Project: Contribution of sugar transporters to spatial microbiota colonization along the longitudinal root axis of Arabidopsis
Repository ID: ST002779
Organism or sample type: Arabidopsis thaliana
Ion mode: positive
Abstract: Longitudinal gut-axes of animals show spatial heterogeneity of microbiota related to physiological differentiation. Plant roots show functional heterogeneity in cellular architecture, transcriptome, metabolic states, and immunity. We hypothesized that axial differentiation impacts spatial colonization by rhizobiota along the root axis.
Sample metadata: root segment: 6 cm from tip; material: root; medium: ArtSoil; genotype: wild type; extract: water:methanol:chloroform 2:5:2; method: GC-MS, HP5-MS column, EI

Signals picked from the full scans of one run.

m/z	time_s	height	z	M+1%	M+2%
133.044	1068	3.5e3	-	-	-
357.102	1068	1.0e4	1	30	14
247.110	1068	8.8e3	1	22	10
129.067	1068	6.5e3	-	-	-
471.149	1068	6.2e3	1	44	23
129.033	1068	5.3e3	-	-	-
133.011	1068	3.9e3	-	-	-
314.085	1068	3.6e3	-	-	-
221.078	1068	3.3e3	1	22	16
133.047	1068	3.2e3	-	-	-
130.065	1068	3.1e3	-	-	-
89.039	1068	3.2e3	1	12	-
217.088	1071	5.3e3	-	-	-
78.027	1071	4.3e3	-	-	-
285.271	1073	5.5e3	1	22	-
61.025	1073	3.0e3	-	-	-
69.067	1074	2.9e3	-	-	-
387.129	1076	8.8e3	1	33	21
217.090	1076	5.3e3	-	-	-
129.054	1079	4.2e3	-	-	-
217.090	1080	5.3e3	-	-	-
217.095	1083	1.2e4	1	24	-
292.124	1084	4.6e3	1	28	16
305.131	1084	3.3e3	-	-	-
263.031	1087	3.5e3	1	27	-
300.055	1087	3.4e3	-	-	-
474.989	1087	3.0e4	1	44	32
398.994	1087	2.9e4	1	38	-
460.941	1087	2.8e4	1	41	34
458.960	1087	2.0e4	1	48	-
279.063	1087	2.0e4	-	-	-
433.071	1087	1.9e4	1	25	11
339.028	1087	1.9e4	1	38	-
205.047	1087	1.9e4	-	-	-
489.043	1087	1.9e4	1	49	32
534.956	1087	1.8e4	1	48	38
267.993	1087	1.7e4	-	-	-
327.959	1087	1.5e4	-	-	-
131.030	1087	1.3e4	1	17	-
133.045	1087	1.3e4	-	-	-
